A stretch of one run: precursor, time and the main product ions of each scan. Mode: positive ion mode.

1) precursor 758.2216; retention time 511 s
strong (>30%): 758.2204
medium (5-30%): 281.0512 341.0174 429.0868 503.1070
weak (<5%): 147.0647 184.0735 207.0320 221.0840 266.9971 295.1031 326.9669 355.0707 369.1241 400.9811 415.0359 741.1938 755.8021

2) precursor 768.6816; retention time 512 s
strong (>30%): 184.0727 627.5328 768.6843
medium (5-30%): 88.1140 282.2796 310.3120 361.2734 369.3495 389.3080 579.5516 669.6555 686.6379 750.5466
weak (<5%): 283.2809 341.3083 523.4702 668.6473 686.5824 706.6152 708.5566 708.5900 751.5295

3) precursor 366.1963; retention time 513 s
strong (>30%): 88.1141 279.0932
medium (5-30%): 201.0458 223.1067
weak (<5%): 324.1975

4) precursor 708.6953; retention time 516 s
strong (>30%): 708.6937
medium (5-30%): 59.0632
weak (<5%): 88.1125 385.3463 386.3498 387.3562 495.2711 551.3344 606.6136 607.3984 607.6314 632.6411 645.6292 650.6482 659.5689 663.4630 663.6306 667.3313 673.5394 691.4897 691.5829 706.4553

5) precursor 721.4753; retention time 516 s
strong (>30%): 721.4745
medium (5-30%): 451.2220 580.5375
weak (<5%): 59.0646 184.0754 264.2680 282.2777 580.5576 604.6034 622.6056 644.6389 719.1824

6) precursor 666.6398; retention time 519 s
strong (>30%): 264.2664 631.5626 648.6292 666.6328
medium (5-30%): 252.2639 339.2891 367.3190 369.3478 618.6109 630.6132 649.6246 658.6107
weak (<5%): 648.6813 649.5732 649.6675

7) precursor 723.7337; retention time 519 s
strong (>30%): 88.1132 618.6179 723.7321
medium (5-30%): 264.2687 624.6281 636.6282
weak (<5%): 250.2529 369.3512 370.3562 600.6089 606.6175

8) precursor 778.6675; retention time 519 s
strong (>30%): 743.6200 778.6621
medium (5-30%): 221.0476 473.3276 725.6042 761.6318
weak (<5%): 100.1125 209.0106 461.2989 491.3391 713.5656 718.6293 760.6537

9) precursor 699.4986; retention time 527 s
strong (>30%): 699.4899
medium (5-30%): 579.5336 601.5159
weak (<5%): 120.9683 369.3516 370.3547 429.2370 682.5756

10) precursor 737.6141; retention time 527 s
strong (>30%): 620.6327 638.6439
medium (5-30%): 88.1130 579.5348 632.6337 650.6463 702.5805 737.6103
weak (<5%): 284.2938

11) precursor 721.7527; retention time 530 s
strong (>30%): 721.7500
medium (5-30%): 88.1137 580.5355 634.6459 658.6483 676.6530
weak (<5%): 59.0625 102.1281 184.0743 264.2691 292.3014 369.3506 370.3543 451.2211 604.6062 606.5516 620.6339 622.6152 622.6415 672.6249 686.6115 704.5812

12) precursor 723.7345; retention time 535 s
strong (>30%): 632.6390 723.7359
medium (5-30%): 74.0980 264.2666 608.5704 650.6330 663.4637
weak (<5%): 59.0630 88.1127 89.1157 102.1301 282.2780 369.3549 370.3655 608.5443 614.6186 618.6125 636.6484 660.6435 688.5961 705.6801 706.6440

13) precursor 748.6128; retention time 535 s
strong (>30%): 748.6149
medium (5-30%): 432.3507
weak (<5%): 59.0618 102.1306 184.0777 340.2979 358.1900 364.2645 369.3573 385.2602 629.5224 631.6249 647.6627 648.4657 649.4627 649.4958 649.6425 670.5833 713.6133 730.6139 731.5984 746.2001

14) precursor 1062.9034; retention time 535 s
strong (>30%): 672.6218 1045.8340
medium (5-30%): 282.2787 308.2960 310.3099 311.3107 413.2612 637.5547 638.5554 640.5799 666.6012 777.5457
weak (<5%): 184.0730

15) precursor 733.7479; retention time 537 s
strong (>30%): 634.6512 733.7449
medium (5-30%): 266.2846 616.6408
weak (<5%): 368.3888

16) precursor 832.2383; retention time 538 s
strong (>30%): 832.2421
medium (5-30%): 281.0508 355.0703
weak (<5%): 147.0664 184.0724 207.0319 221.0845 266.9994 295.1076 341.0181 415.0398 429.0906 503.1061 577.1307 649.5180 815.2216

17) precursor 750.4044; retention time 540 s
strong (>30%): 709.3771
medium (5-30%): 88.1129 750.4088
weak (<5%): 432.3522

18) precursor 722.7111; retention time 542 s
strong (>30%): 722.7130
medium (5-30%): 59.0632 369.3516
weak (<5%): 88.1141 425.3592 452.2300 575.4894 579.5396 581.5390 605.6393 607.5664 622.6578 623.6487 628.6387 646.6470 664.6620 671.5771 687.6244 704.6106 704.6894 705.4879 720.4183

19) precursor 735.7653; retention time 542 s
strong (>30%): 576.5051 735.7631
medium (5-30%): 88.1142 184.0733 367.2281 369.3537 437.3568 438.3686 461.3555 462.3711 575.5007 618.6136 634.6496 636.6238 648.6610 700.6545 718.5922 718.7057
weak (<5%): 59.0634 461.3724 548.4897 700.6155

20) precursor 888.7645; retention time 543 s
strong (>30%): 853.7280 888.7592
medium (5-30%): 573.4868 575.5013 597.4874
weak (<5%): 571.4744 590.4850 591.4876 835.7191

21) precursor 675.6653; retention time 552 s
strong (>30%): 360.3516 640.6264
medium (5-30%): 641.6895 642.0915 642.2938 642.4728 642.6675 642.8835 658.6381 675.6641
weak (<5%): 281.2848 638.5879

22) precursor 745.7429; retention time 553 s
strong (>30%): 88.1138
medium (5-30%): 88.0769

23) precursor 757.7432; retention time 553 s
strong (>30%): 100.1135 757.7430
medium (5-30%): 697.5889
weak (<5%): 83.0872 337.2420 338.2445

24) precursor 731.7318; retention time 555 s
strong (>30%): 731.7216
medium (5-30%): 74.0976 184.0736 614.6195 671.6022
weak (<5%): 88.1119 102.1303 177.1765 185.0799 264.2789 475.4683 671.6481 680.4150 695.7067 713.6773 713.7086

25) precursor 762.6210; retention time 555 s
strong (>30%): 463.3782 465.3918 601.5192 680.6187
medium (5-30%): 184.0731 467.4103 491.4131 517.4274 519.4485 545.4579 547.4753 573.4897 702.5969 745.6359
weak (<5%): 489.3950 493.4244 575.5012

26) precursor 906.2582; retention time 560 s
strong (>30%): 906.2595
medium (5-30%): 355.0716 429.0890
weak (<5%): 147.0662 207.0338 221.0855 267.0008 281.0508 295.1045 341.0186 369.1216 400.9832 415.0368 503.1049 577.1357 651.1336 889.2292

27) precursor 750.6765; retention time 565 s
strong (>30%): 750.6672
medium (5-30%): 88.1133
weak (<5%): 451.3781 477.3923 493.4271 505.4270 549.4880 651.6807 715.6018 715.6594 732.7222 733.6091 733.7305

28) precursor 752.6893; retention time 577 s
strong (>30%): 752.6835
medium (5-30%): 88.1128
weak (<5%): 367.3340 392.2928 453.4006 467.4221 472.3250 479.4072 481.4145 481.4442 493.4242 495.4396 507.4447 509.4639 521.4523 535.4758 563.4968 577.5109 579.5362 717.6215 717.7643 750.2932

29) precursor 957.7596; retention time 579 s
strong (>30%): 59.0631 872.6779 897.6844 899.7103
medium (5-30%): 88.1136 871.6938 897.6502 898.6664 948.7310

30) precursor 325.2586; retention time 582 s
strong (>30%): 88.1134
medium (5-30%): 84.0830 140.0375 196.1451 208.1701 223.1071 224.1171 238.1565 242.1378 242.1846 264.9858 266.1804 283.1704
weak (<5%): 102.1277 127.0898 155.0803 198.1225 224.1739 265.0037 283.2002 308.2630

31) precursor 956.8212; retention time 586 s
strong (>30%): 874.6964
medium (5-30%): 88.1131 898.6958
weak (<5%): 635.5039 871.6765 873.6831

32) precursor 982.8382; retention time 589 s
strong (>30%): 900.7103
medium (5-30%): 924.7151
weak (<5%): 897.6957 899.7069

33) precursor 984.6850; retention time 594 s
strong (>30%): 899.7047 984.6801
medium (5-30%): 925.6763 926.7326
weak (<5%): 88.1136 850.6872 940.7112 967.7574

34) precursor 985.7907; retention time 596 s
strong (>30%): 88.1136 900.7039 925.7131
medium (5-30%): 899.6757 925.6684 927.7260 968.8412
weak (<5%): 59.0617 88.0764 89.1165 599.4957 619.4853 903.6616 926.6577 927.7597

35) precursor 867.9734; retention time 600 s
strong (>30%): 535.4553 563.7935 564.7847 564.8070 579.5227 611.8660
medium (5-30%): 88.1151 88.1204 263.2532 561.5002 565.7960 573.4839 573.5202 578.5030 579.5422 580.5467 594.5118 612.8658 612.8805 849.7881 853.7446

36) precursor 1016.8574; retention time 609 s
strong (>30%): 1016.8574
medium (5-30%): 88.1147 161.0944 956.7035 999.6536 999.7012
weak (<5%): 100.1197 573.4964 846.7813 877.7015 928.7244 957.6831

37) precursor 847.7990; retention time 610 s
strong (>30%): 549.4870 550.4905 552.5069 573.4872 574.4904 576.5062
medium (5-30%): 547.4715 548.4748 551.5025 575.5027 578.5223 601.5182 602.5219 604.5370 812.7214 830.7318
weak (<5%): 261.2214 313.2740 577.5184

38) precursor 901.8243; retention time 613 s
strong (>30%): 600.5071 601.5117 602.5175 603.5262 604.5299 884.7696
medium (5-30%): 577.5095 599.5023 605.5414 606.5444 627.5274 628.5293 866.7568
weak (<5%): 263.2343 576.5050 578.5115 883.7670 898.9074

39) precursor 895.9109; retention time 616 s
strong (>30%): 88.1131
medium (5-30%): 89.1169 575.4957 576.5128 578.5205 579.5307 591.8358 592.8226 593.8497 594.8584 595.8495 597.4846 598.4909 598.5885 599.5097 600.4952 808.5978 827.6972 827.7249 830.6602 860.6929 878.7265

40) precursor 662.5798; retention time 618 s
strong (>30%): 369.3521 662.5893
medium (5-30%): 365.3190 367.3365

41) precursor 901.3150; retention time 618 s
strong (>30%): 578.5218 579.5254 580.5278 601.5145 602.5217 627.5253
medium (5-30%): 270.2292 287.2361 288.2404 339.2885 576.5098 577.5170 596.8627 599.5002 600.5087 603.5306 604.5356 626.5232 628.5331 883.7673 884.7699 901.3221

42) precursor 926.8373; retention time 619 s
strong (>30%): 578.5226 579.5260 604.5390 605.5417 626.5229 627.5266 652.5385 653.5414 909.7820
medium (5-30%): 313.2541 314.2584 339.2898 340.2939 576.5062 577.5156 602.5237 603.5305 625.5193 628.5395 629.5426 651.5357 891.7711

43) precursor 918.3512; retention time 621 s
strong (>30%): 613.8893 918.3486
medium (5-30%): 612.8845 614.8976

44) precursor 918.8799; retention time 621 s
strong (>30%): 613.8907 614.8948
medium (5-30%): 612.8846
weak (<5%): 88.1140 615.8985

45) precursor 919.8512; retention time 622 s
strong (>30%): 613.8911 614.8944
medium (5-30%): 615.8967 919.8491
weak (<5%): 88.1139

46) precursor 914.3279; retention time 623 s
strong (>30%): 609.8643 610.8713 611.8770 914.3221
medium (5-30%): 612.8835 613.8901
weak (<5%): 608.8586

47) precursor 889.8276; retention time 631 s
strong (>30%): 576.5049 589.5175 590.5206 591.5309 592.5372 601.5151 602.5215 616.5354 871.8646
medium (5-30%): 575.5036 577.5186 578.5231 588.5034 603.5324 604.5361 615.5341 872.7733
weak (<5%): 263.2353 587.5010 615.6284 618.5506 854.7578

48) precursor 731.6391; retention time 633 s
strong (>30%): 184.0734
medium (5-30%): 59.0596 59.0659 59.0755

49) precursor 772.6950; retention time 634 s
strong (>30%): 772.6929
medium (5-30%): 100.1120
weak (<5%): 83.0872 184.0772 343.1943 344.1989 369.3596

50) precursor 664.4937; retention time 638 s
strong (>30%): 369.3524
medium (5-30%): 203.1767 367.3327 496.2721 552.3253 577.4207 629.5297 647.4368
weak (<5%): 647.5284

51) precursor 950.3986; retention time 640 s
strong (>30%): 645.9476 950.4070
medium (5-30%): 603.5363 613.8930
weak (<5%): 599.5051 601.5322 605.5607 629.5448 644.9287 644.9626 646.9362 651.5314 653.5433 932.8666 933.7587

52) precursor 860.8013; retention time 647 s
strong (>30%): 587.5446 860.7952
medium (5-30%): 561.5037 561.5299 563.5340 565.5535 573.4865 577.5208 601.5183 603.5374 843.7878
weak (<5%): 537.5214 559.5067 575.5056 578.5289 589.5196 589.5551 759.5768 825.8936 843.7538 843.8494 843.9082

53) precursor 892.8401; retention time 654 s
strong (>30%): 892.8299
medium (5-30%): 579.5343 591.5333 593.5501 605.5471 619.5613 827.6521 857.7117
weak (<5%): 323.0977 551.5084 563.5091 575.3741 577.5169 592.5387 607.5618 621.5643 875.7172 889.9829

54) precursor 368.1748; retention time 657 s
strong (>30%): 88.1139 102.1290 156.0650 213.1272 281.1997 350.3096
medium (5-30%): 60.0837 84.0818 89.1161 189.0468 214.1463 239.1460 267.1432 279.1004 280.0905 281.0854 281.1037 281.1585 309.0522 309.1688 309.1887 326.2006

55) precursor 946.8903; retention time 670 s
strong (>30%): 575.5032 577.5201 647.5969 649.6049 673.6141
medium (5-30%): 369.3520 578.5136 603.5367 605.5547 633.5912 645.5812 687.6277 929.8468
weak (<5%): 547.4681 689.6509 701.6526

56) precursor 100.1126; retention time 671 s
strong (>30%): 55.0576 83.0872 100.1138
weak (<5%): 53.0426

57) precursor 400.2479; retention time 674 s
strong (>30%): 88.1138 400.2527
medium (5-30%): 271.1544
weak (<5%): 102.1278

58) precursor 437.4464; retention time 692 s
strong (>30%): 88.1135 392.2888 437.4447
medium (5-30%): 102.1291 149.0227 150.0266 267.1779 280.1638 336.1994 350.2139 350.3426 377.1921 377.2464 420.3185
weak (<5%): 167.0314 308.1971 336.2441 350.1721 350.2415 379.2296 395.2356 435.8500

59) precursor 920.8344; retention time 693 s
strong (>30%): 623.5751 920.8436
medium (5-30%): 369.3499 647.5760
weak (<5%): 367.3374

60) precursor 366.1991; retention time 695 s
strong (>30%): 88.1133 279.0930 366.2007
medium (5-30%): 201.0445
weak (<5%): 223.1096

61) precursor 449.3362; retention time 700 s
strong (>30%): 59.0630 449.3388
medium (5-30%): 350.3401
weak (<5%): 88.1130 102.1282 366.2065

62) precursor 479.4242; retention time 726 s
strong (>30%): 88.1136
medium (5-30%): 89.1167

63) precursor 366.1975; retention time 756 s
strong (>30%): 88.1133 279.0935 366.2004
medium (5-30%): 201.0456
weak (<5%): 223.1082 331.2492

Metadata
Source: Homo sapiens
Method: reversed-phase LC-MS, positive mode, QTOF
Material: plasma
Treatment: peak exercise
Clinical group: healthy control
Dataset: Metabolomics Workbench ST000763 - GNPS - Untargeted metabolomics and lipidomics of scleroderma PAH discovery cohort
